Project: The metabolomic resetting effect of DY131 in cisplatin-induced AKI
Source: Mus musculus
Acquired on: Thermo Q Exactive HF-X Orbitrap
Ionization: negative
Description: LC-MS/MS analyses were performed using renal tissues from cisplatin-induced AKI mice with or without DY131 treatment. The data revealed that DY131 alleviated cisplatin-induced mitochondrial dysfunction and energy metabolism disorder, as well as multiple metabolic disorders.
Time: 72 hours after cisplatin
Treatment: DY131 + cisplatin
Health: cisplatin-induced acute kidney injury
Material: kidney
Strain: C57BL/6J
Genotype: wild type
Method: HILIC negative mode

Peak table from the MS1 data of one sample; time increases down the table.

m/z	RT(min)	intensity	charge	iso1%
347.025	1.29	4.0e4	-	-
85.028	1.31	2.7e5	-	-
179.996	1.31	1.1e5	-	-
213.149	1.31	1.1e5	-	-
114.001	1.31	9.4e4	-	-
125.928	1.32	1.2e5	-	-
372.985	1.34	1.6e5	-	-
827.598	1.34	8.1e4	-	-
110.698	1.35	2.4e5	-	-
93.008	1.35	8.5e4	-	-
928.617	1.35	7.5e4	-	-
892.582	1.37	1.8e5	1	48
272.059	1.37	1.5e5	-	-
920.611	1.37	8.5e4	-	-
105.018	1.37	8.4e4	-	-
371.992	1.37	5.0e4	-	-
894.594	1.38	9.4e4	-	-
245.029	1.38	8.0e4	-	-
944.609	1.38	5.7e4	-	-
84.008	1.40	6.5e4	-	-
192.032	1.41	2.2e5	-	-
215.164	1.41	7.7e4	-	-
289.067	1.41	6.3e4	-	-
127.039	1.43	1.2e5	-	-
264.091	1.43	5.3e4	-	-
889.579	1.45	8.3e4	-	-
80.964	1.45	7.5e4	-	-
132.928	1.45	3.8e4	-	-
166.050	1.46	1.0e5	-	-
848.581	1.46	9.3e4	-	-
219.014	1.46	2.6e4	-	-
892.608	1.48	1.5e5	-	-
258.044	1.48	1.5e5	-	-
96.959	1.48	1.1e5	-	-
179.055	1.48	9.1e4	-	-
201.112	1.48	4.1e4	-	-
878.619	1.49	6.5e4	-	-
156.000	1.49	5.3e4	-	-
207.050	1.51	1.0e5	-	-
308.099	1.52	2.6e5	-	-
110.043	1.52	6.4e4	-	-
135.049	1.54	1.6e5	-	-
357.106	1.54	5.7e4	-	-
232.046	1.54	3.1e4	-	-
211.047	1.60	7.6e4	-	-
168.040	1.60	5.1e4	-	-
178.050	1.61	2.2e5	-	-
138.969	1.61	1.3e5	-	-
144.029	1.61	1.3e5	-	-
293.175	1.61	1.2e5	-	-
893.610	1.61	1.2e5	-	-
451.089	1.61	1.0e5	-	-
399.311	1.61	8.5e4	-	-
130.930	1.61	7.5e4	-	-
254.176	1.61	7.2e4	-	-
216.014	1.61	7.1e4	-	-
384.255	1.61	6.3e4	-	-
152.985	1.61	5.0e4	-	-
191.019	1.63	2.4e5	-	-
309.170	1.63	2.1e5	-	-
736.492	1.63	1.9e5	-	-
327.232	1.63	1.6e5	-	-
531.271	1.63	1.5e5	-	-
297.152	1.63	1.4e5	-	-
86.024	1.63	1.4e5	-	-
121.991	1.63	1.3e5	-	-
347.025	1.63	1.2e5	-	-
313.238	1.63	1.1e5	-	-
698.511	1.63	1.1e5	1	46
253.217	1.63	1.0e5	-	-
116.034	1.63	9.7e4	-	-
227.201	1.63	9.6e4	-	-
700.527	1.63	8.6e4	-	-
415.099	1.63	8.3e4	-	-
160.024	1.63	8.0e4	-	-
374.299	1.63	7.9e4	-	-
364.052	1.63	6.2e4	-	-
185.117	1.63	5.6e4	-	-
410.276	1.63	5.3e4	-	-
222.043	1.63	4.3e4	-	-
742.539	1.64	2.0e5	-	-
83.013	1.64	1.9e5	-	-
237.061	1.64	1.5e5	-	-
303.233	1.64	1.2e5	-	-
127.002	1.64	1.1e5	-	-
126.030	1.64	1.0e5	-	-
236.105	1.64	6.3e4	-	-
870.615	1.64	5.7e4	-	-
339.199	1.64	4.2e4	-	-
149.044	1.66	1.9e5	-	-
217.065	1.66	1.8e5	-	-
351.056	1.66	1.2e5	-	-
219.014	1.66	9.9e4	-	-
215.165	1.66	8.7e4	-	-
325.183	1.67	1.8e5	-	-
251.016	1.67	1.6e5	-	-
409.272	1.67	1.4e5	-	-
154.036	1.67	1.1e5	-	-
280.236	1.67	1.0e5	-	-
103.980	1.67	7.1e4	-	-
